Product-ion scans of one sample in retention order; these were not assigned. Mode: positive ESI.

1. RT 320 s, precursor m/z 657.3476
149.057 13
309.049 8
337.105 67
338.108 94
339.110 100
340.114 30
341.113 16
484.017 8
499.723 8
639.330 9

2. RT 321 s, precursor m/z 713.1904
149.057 28
160.990 22
249.043 13
278.183 15
285.068 12
389.089 18
399.075 100
400.079 27
403.073 13
417.086 30

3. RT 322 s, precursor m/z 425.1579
143.071 8
149.061 11
270.119 9
273.017 8
287.132 9
290.958 8
335.112 11
381.063 9
399.046 8
425.157 100

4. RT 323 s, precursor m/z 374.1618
105.033 29
149.060 100
150.062 12
160.129 4
184.168 4
256.171 4
284.782 4
315.125 4
341.217 4
371.246 4

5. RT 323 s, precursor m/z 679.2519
145.106 7
171.101 7
227.135 7
243.159 7
335.177 7
337.105 65
338.108 16
365.135 100
366.138 71
677.433 8

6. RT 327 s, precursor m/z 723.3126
193.085 5
225.169 5
285.185 6
337.103 100
337.785 5
338.107 17
339.111 6
339.249 8
345.203 8
409.204 8

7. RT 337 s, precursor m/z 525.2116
97.069 10
137.094 9
182.093 9
197.112 9
279.200 9
353.666 10
365.224 9
522.843 9
523.337 13
525.208 100

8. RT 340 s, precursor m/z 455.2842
135.076 7
137.055 8
141.116 8
195.113 7
212.969 8
266.112 36
267.160 7
395.219 10
439.271 9
455.285 100

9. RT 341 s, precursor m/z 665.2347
160.083 10
266.118 8
281.010 8
337.103 48
338.112 13
351.119 100
352.119 19
524.216 10
644.538 9
663.331 9

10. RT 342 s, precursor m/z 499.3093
95.087 7
105.071 7
261.108 13
266.117 10
291.124 8
310.147 7
461.322 8
463.301 7
497.295 15
499.310 100

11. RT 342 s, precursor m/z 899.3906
121.062 9
143.080 10
193.087 11
319.208 10
337.219 10
353.206 10
495.173 11
573.750 11
719.321 10
899.387 100

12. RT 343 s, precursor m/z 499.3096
105.073 6
144.102 6
169.081 6
184.067 8
252.132 13
382.193 5
387.249 5
479.300 7
488.274 6
499.309 100

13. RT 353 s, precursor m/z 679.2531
245.139 5
337.105 100
337.242 8
338.108 29
339.115 9
341.236 8
365.134 59
365.207 8
366.144 23
420.711 5

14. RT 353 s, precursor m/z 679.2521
105.069 6
163.077 11
317.182 6
335.194 11
337.105 100
337.194 10
338.105 28
365.137 72
366.140 22
677.336 13

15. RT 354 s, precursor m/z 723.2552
139.089 6
299.216 6
379.284 5
381.110 100
382.114 28
383.109 19
385.266 34
549.277 5
580.260 6
704.445 5

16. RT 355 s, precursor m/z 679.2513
149.061 6
337.104 100
338.109 30
339.110 10
365.135 67
366.137 20
367.138 12
385.259 8
676.391 7
677.368 9

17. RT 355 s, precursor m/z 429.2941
105.034 7
182.114 9
201.169 7
217.212 7
237.156 7
312.171 7
403.938 7
412.312 7
427.104 19
429.292 100

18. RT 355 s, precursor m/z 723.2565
123.083 10
196.097 25
196.128 10
379.245 11
381.109 75
382.114 20
383.105 11
385.267 100
386.272 16
571.352 11

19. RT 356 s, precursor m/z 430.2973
116.997 26
181.062 30
182.115 83
196.093 83
255.122 25
289.116 25
325.268 32
388.210 32
390.168 25
430.300 100

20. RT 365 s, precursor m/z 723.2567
365.137 2
381.110 100
382.113 23
383.108 14

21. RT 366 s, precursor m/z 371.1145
105.034 100
106.035 11
163.075 94
164.080 18
309.093 23
353.265 14
355.279 12
368.148 17
369.117 15
371.115 68

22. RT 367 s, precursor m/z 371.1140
105.033 69
106.037 6
163.076 75
164.078 14
293.024 9
309.090 10
310.096 9
368.147 13
369.106 14
371.114 100

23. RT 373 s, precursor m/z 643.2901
131.086 5
165.126 6
207.120 6
248.971 5
302.143 7
365.136 100
366.139 41
367.145 9
609.391 7
641.421 6

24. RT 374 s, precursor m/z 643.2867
173.099 8
261.089 8
265.153 8
299.189 8
365.135 100
366.137 23
367.145 9
399.726 9
496.214 8
523.266 8

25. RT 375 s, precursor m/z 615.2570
105.034 9
111.083 8
258.180 8
301.139 13
319.116 11
337.103 100
338.107 28
339.109 9
382.197 12
613.384 12

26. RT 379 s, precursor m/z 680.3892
225.171 10
298.745 8
337.105 41
338.108 22
365.135 100
366.138 24
373.245 8
419.224 13
425.209 9
680.388 15

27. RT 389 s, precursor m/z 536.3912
177.116 8
375.206 9
436.783 15
527.883 17
528.379 21
530.353 12
533.344 10
533.391 10
534.844 17
536.391 100

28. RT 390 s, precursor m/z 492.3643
243.152 10
271.260 9
384.233 13
392.743 13
393.239 10
483.850 62
484.354 22
484.861 9
486.329 35
492.365 100

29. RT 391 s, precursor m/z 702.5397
133.086 8
221.142 4
265.165 4
271.271 5
365.137 7
503.305 4
681.398 3
685.509 18
686.515 8
702.538 100

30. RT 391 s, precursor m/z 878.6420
133.088 4
177.115 8
190.936 4
305.130 4
395.148 4
477.283 4
477.366 4
861.619 8
862.613 5
878.642 100

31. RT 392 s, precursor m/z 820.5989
171.080 5
177.117 6
265.153 6
301.271 9
309.188 5
407.330 5
803.570 19
817.590 10
818.614 15
820.600 100

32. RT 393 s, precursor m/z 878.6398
133.087 12
219.132 6
223.144 5
316.288 5
327.218 5
405.246 5
617.886 5
861.620 8
862.609 13
878.642 100

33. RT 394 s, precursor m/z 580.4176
133.088 7
320.755 6
361.126 8
571.903 15
572.404 8
573.406 9
574.386 7
577.413 9
578.417 6
580.415 100

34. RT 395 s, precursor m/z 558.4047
177.111 8
221.138 8
458.793 10
549.891 35
550.394 15
550.893 9
552.368 11
552.874 6
556.447 13
558.404 100

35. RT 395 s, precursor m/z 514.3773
177.111 8
414.761 7
415.265 7
505.863 39
506.364 26
506.869 9
508.340 24
508.843 7
512.414 9
514.375 100

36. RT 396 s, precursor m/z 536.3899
102.066 14
117.089 10
133.085 14
428.759 11
527.873 36
528.377 15
528.875 12
530.354 15
533.409 7
536.388 100

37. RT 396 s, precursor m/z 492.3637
133.087 12
221.140 8
392.750 13
483.852 53
484.351 17
484.856 13
485.363 8
486.327 24
486.831 19
492.365 100

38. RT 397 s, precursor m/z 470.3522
133.087 17
370.733 22
373.214 16
451.362 14
461.839 100
462.336 28
464.316 38
464.817 20
468.390 26
470.351 64

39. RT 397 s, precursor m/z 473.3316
133.086 23
362.220 23
370.736 23
373.210 25
461.837 58
462.338 41
464.314 100
464.818 42
470.351 35
470.852 32

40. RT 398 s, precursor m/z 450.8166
340.207 39
351.200 45
439.822 65
440.326 52
440.828 42
442.301 96
442.804 42
448.336 35
448.840 31
450.814 100

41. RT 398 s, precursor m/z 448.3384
133.087 21
340.208 27
348.719 31
351.198 45
439.824 100
440.324 68
440.822 19
442.303 66
442.803 32
448.336 36

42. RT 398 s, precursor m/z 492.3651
133.086 21
384.232 14
392.748 16
393.246 14
483.850 69
484.354 21
484.851 20
486.330 22
489.349 18
492.365 100

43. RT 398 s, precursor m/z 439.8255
133.086 16
177.111 6
239.147 23
340.207 21
340.709 8
348.727 7
421.352 100
422.354 29
431.309 7
439.824 20

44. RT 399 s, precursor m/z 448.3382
348.725 23
349.224 11
351.198 12
439.825 100
440.325 31
440.826 23
442.299 64
442.802 29
445.340 13
448.336 25

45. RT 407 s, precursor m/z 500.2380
105.034 32
106.040 5
123.045 4
177.091 100
178.097 17
288.924 3
377.194 29
378.200 8
445.334 3
498.354 3

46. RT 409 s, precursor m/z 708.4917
199.093 4
287.152 4
315.280 4
365.132 35
366.136 9
687.528 6
688.527 5
704.539 10
705.547 10
708.495 100

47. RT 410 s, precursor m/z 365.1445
125.132 66
195.013 66
237.113 72
243.091 72
244.095 83
256.206 66
272.267 66
278.114 100
300.918 69
302.928 66

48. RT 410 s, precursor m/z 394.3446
127.144 4
133.087 14
177.109 12
189.166 3
195.123 100
196.125 12
316.238 3
377.326 37
378.332 16
379.337 4

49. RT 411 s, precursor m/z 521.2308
105.033 82
133.101 61
187.148 79
268.986 64
377.200 70
394.136 82
415.163 64
497.197 64
498.493 67
509.394 100

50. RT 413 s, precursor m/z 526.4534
133.086 19
177.112 13
183.208 14
221.136 15
271.262 10
327.201 63
328.202 18
509.404 100
510.406 29
511.414 11

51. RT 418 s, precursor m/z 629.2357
106.035 8
115.106 8
127.114 7
133.090 10
147.084 9
199.144 9
261.113 9
363.230 12
478.196 8
629.235 100

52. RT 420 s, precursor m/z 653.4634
133.088 13
163.071 11
246.146 11
337.104 100
338.110 32
339.111 13
365.139 15
395.238 10
644.943 14
653.465 59

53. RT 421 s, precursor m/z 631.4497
102.070 8
133.084 14
144.078 9
261.110 17
298.185 8
507.193 11
622.927 12
629.235 68
629.405 9
631.449 100

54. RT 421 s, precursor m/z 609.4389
102.068 18
133.085 20
163.077 17
228.210 11
395.370 17
398.312 12
600.929 23
601.416 25
603.396 17
609.440 100

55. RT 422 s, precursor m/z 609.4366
133.085 10
365.138 20
395.368 16
412.361 9
562.401 7
600.922 30
601.423 16
601.935 12
606.894 8
609.437 100

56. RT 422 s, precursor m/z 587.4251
102.064 6
133.085 6
243.151 7
287.182 7
436.342 7
546.006 6
578.910 25
579.416 17
579.916 11
587.423 100

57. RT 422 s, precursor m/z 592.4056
131.072 10
232.128 11
265.162 10
267.066 10
337.097 12
379.218 12
581.388 14
588.923 18
589.901 100
590.404 68

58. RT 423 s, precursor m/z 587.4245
133.085 11
177.112 15
337.099 9
480.799 9
551.380 10
578.907 33
579.915 10
581.383 11
585.366 9
587.425 100

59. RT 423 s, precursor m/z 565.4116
133.085 9
371.785 9
429.294 10
479.279 9
556.895 43
557.397 39
557.710 9
557.904 15
559.392 9
565.408 100

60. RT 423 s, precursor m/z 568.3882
133.086 19
556.897 23
557.402 41
559.865 31
560.376 26
565.411 80
565.463 19
565.910 100
566.415 72
568.389 84

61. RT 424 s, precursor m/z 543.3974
102.069 8
133.086 7
177.115 8
534.882 37
535.387 23
535.884 8
536.383 10
537.363 8
537.862 7
543.398 100

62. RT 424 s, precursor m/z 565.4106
133.089 7
201.152 7
317.705 8
362.230 8
470.678 8
539.426 10
556.898 18
557.411 16
559.369 13
565.412 100

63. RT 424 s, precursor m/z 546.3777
133.086 21
177.110 18
377.214 21
534.886 43
535.392 27
537.359 29
543.396 83
543.898 100
544.398 24
546.377 49

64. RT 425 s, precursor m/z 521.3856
133.085 19
177.092 7
331.168 8
512.870 55
513.373 48
513.876 19
514.376 11
515.349 22
515.852 9
521.384 100

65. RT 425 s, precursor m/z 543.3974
133.087 24
177.112 9
333.189 12
519.008 13
534.888 50
535.382 32
535.887 10
537.365 27
541.364 11
543.397 100

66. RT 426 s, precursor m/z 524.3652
177.112 20
512.870 46
513.371 34
513.873 42
515.347 28
515.848 24
521.381 100
521.886 62
522.388 46
524.363 68

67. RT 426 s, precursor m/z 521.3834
133.084 11
414.761 8
415.261 9
441.766 7
512.869 93
513.372 67
513.877 13
515.347 30
515.850 14
521.385 100

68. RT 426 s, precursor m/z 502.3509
221.142 27
490.857 83
491.359 55
491.859 38
493.336 57
493.837 23
499.373 86
499.871 68
500.374 29
502.351 100

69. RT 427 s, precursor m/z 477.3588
133.087 15
362.220 10
362.718 10
370.732 16
468.844 100
469.345 59
469.842 10
471.320 43
471.823 35
477.355 81

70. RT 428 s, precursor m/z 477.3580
221.141 10
370.739 19
468.844 97
469.346 63
469.851 23
470.349 14
471.323 62
471.825 49
472.329 16
477.356 100

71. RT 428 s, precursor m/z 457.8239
340.214 27
348.718 16
446.833 65
447.333 59
447.831 53
449.308 100
449.813 36
450.302 21
455.346 59
457.820 75

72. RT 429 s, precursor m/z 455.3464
177.114 10
340.718 11
351.201 15
438.323 9
446.834 100
447.331 39
447.830 21
449.308 60
449.811 27
455.347 47

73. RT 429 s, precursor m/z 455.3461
210.118 15
351.197 12
351.701 16
438.821 12
446.832 100
447.331 56
447.833 15
449.307 53
449.814 14
455.346 60

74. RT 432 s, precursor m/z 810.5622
178.119 6
217.153 5
313.198 5
315.182 7
348.840 5
547.782 6
567.808 5
806.612 12
807.616 10
810.565 100

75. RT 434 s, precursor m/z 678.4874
177.109 8
239.870 9
243.145 8
275.089 9
337.106 61
365.136 42
366.135 18
659.494 12
675.545 10
678.484 100

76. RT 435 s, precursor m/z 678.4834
133.087 5
169.073 7
175.137 6
337.104 32
338.106 6
365.135 50
366.134 10
674.529 6
675.533 7
678.483 100

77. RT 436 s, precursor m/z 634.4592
99.056 5
121.064 7
321.168 6
337.105 19
463.866 6
575.757 6
613.471 6
631.498 9
632.511 6
634.458 100

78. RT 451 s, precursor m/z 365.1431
151.090 53
162.903 58
162.997 58
243.102 100

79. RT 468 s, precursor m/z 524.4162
191.178 30
195.121 32
210.118 36
257.245 41
281.113 33
458.746 32
479.399 42
499.550 36
521.217 54
524.418 100

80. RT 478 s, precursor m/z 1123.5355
105.032 9
177.098 12
255.152 18
370.251 9
377.194 14
470.065 10
745.338 10
800.386 12
1121.526 100
1123.534 31

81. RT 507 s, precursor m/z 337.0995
112.080 4
129.984 4
133.083 5
302.126 4
303.233 4
337.104 100

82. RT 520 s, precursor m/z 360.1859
105.034 34
107.084 6
107.970 11
109.101 6
151.095 6
163.075 100
224.930 6
226.956 6
263.126 5
295.042 6

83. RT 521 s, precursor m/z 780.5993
173.156 10
175.140 7
231.199 9
269.727 7
337.109 11
365.132 8
772.630 8
774.073 7
777.329 9
780.591 100

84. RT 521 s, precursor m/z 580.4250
115.112 30
173.154 55
175.138 36
569.438 30
569.932 38
571.410 34
577.449 69
577.948 68
578.451 30
580.427 100

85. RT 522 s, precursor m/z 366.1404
105.032 9
141.111 10
147.000 9
243.100 6
366.140 100

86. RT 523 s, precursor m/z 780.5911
115.081 8
116.082 8
175.137 8
215.165 7
337.105 16
365.134 10
366.132 8
767.653 8
772.558 9
780.594 100

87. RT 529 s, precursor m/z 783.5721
117.094 17
173.152 18
175.128 15
231.198 17
365.132 50
366.138 25
780.595 97
781.097 100
781.601 38
783.572 52

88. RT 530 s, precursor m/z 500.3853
133.087 5
175.015 100
176.018 17
177.090 5
193.025 17
315.171 37
316.174 9
453.396 4
455.327 23
456.329 11

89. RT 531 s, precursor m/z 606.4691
115.110 13
117.092 13
173.152 13
231.197 12
269.721 12
423.361 9
597.946 37
598.445 15
600.944 13
606.468 100

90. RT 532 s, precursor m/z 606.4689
117.090 5
173.150 10
298.739 12
366.149 5
597.952 35
598.455 20
598.955 10
599.440 8
600.438 14
606.468 100

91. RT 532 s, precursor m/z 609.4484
173.151 24
597.947 43
598.459 43
598.960 23
600.430 33
606.468 57
606.966 100
607.417 17
607.472 43
609.450 74

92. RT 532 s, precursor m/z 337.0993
107.969 5
213.126 4
239.079 5
335.225 3
337.104 100

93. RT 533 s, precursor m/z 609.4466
173.153 20
233.175 14
597.967 18
598.458 34
600.936 16
601.430 16
606.467 69
606.971 50
607.471 29
609.443 100

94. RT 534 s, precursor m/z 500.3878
107.971 4
175.016 100
176.018 11
177.087 3
193.027 3
275.145 3
315.171 39
316.178 5
455.328 20
456.336 10

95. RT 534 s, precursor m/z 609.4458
233.172 23
598.463 33
598.962 21
599.462 19
600.436 40
600.934 16
606.468 61
606.967 95
607.474 21
609.446 100

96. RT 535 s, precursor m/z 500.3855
133.014 6
146.073 5
175.015 100
176.019 9
177.024 5
193.025 9
315.170 27
316.172 10
455.328 34
457.347 6

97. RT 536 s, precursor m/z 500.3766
107.969 5
141.163 6
173.997 5
175.015 100
176.021 17
315.171 36
316.179 13
369.788 7
455.325 46
456.335 11

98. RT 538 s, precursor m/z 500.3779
175.015 100
175.988 9
176.020 11
226.953 14
256.961 9
315.171 25
316.173 17
455.332 27
455.494 8
456.319 12

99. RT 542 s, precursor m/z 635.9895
117.091 15
173.154 25
243.179 9
299.244 18
337.103 11
339.238 10
614.486 10
626.977 34
627.480 11
635.989 100

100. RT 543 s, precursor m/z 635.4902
115.112 14
117.091 7
173.152 10
231.196 6
233.174 8
289.232 7
626.980 18
627.482 14
627.979 11
635.489 100

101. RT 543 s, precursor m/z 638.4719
101.094 19
115.110 28
173.152 22
626.984 38
627.475 26
629.955 19
635.490 76
635.990 91
636.494 67
638.471 100

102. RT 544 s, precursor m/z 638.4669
115.111 21
173.153 23
233.173 14
626.970 27
627.477 36
629.449 16
635.487 100
635.989 64
636.492 62
638.466 89

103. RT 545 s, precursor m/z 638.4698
115.110 11
173.154 21
626.976 12
627.480 29
629.451 11
629.958 10
635.491 100
635.992 76
636.492 47
638.468 82

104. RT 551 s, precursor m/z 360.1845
105.034 11
107.968 23
115.055 7
129.893 6
149.039 6
158.968 7
163.076 100
164.077 14
165.934 7
321.114 6

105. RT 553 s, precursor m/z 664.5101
254.951 10
337.106 11
349.216 10
498.879 14
521.208 10
603.076 10
655.991 16
656.484 18
656.883 10
664.513 100

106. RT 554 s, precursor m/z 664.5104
115.113 10
173.152 10
174.158 5
277.939 6
311.227 5
337.110 7
498.866 6
655.989 19
656.997 8
664.508 100

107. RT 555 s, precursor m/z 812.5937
115.111 17
117.086 15
118.095 13
173.152 27
337.099 14
801.610 14
809.614 96
810.113 100
810.617 34
812.590 66

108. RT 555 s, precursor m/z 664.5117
115.112 10
182.094 5
341.270 5
400.975 5
497.375 6
655.994 16
656.504 15
657.001 6
658.473 6
664.513 100

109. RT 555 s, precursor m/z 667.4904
173.151 21
233.172 10
655.993 11
656.499 8
657.535 6
658.457 6
664.511 100
665.011 82
665.511 42
667.491 66

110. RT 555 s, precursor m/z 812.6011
117.091 16
173.157 35
231.194 10
233.176 11
802.120 10
809.434 11
809.614 78
810.120 89
810.615 53
812.593 100

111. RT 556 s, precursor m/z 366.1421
105.034 8
151.095 7
179.099 11
243.100 12
290.955 8
366.140 100

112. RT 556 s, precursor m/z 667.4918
117.091 9
173.154 18
655.997 19
656.500 16
657.000 12
658.477 10
664.512 100
665.013 86
665.516 43
667.490 99

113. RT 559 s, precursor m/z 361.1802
105.035 34
107.967 16
158.967 7
163.076 100
164.079 18
191.063 7
217.836 8
269.257 7
309.206 6
347.330 7

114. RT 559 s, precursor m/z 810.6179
115.111 30
117.090 24
173.155 50
175.134 23
202.050 13
261.211 18
289.234 14
311.211 17
522.215 15
810.626 100

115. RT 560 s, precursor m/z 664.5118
115.108 6
117.090 9
173.153 11
269.724 4
337.121 7
365.134 7
655.996 8
656.502 10
658.470 4
664.509 100

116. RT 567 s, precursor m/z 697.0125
117.090 23
173.156 25
175.129 20
512.722 16
539.438 17
693.533 53
694.032 100
694.528 60
695.028 24
697.014 59

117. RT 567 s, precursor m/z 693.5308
115.111 6
117.089 7
173.153 11
175.133 7
323.188 5
328.737 5
369.253 6
685.024 9
688.006 7
693.530 100

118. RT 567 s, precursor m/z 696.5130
173.152 16
231.195 11
362.898 13
685.010 22
687.490 10
688.000 12
693.531 83
694.033 100
694.535 73
696.510 59

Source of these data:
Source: Homo sapiens
Mass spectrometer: maXis
Sample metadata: material: skin swab
Dataset: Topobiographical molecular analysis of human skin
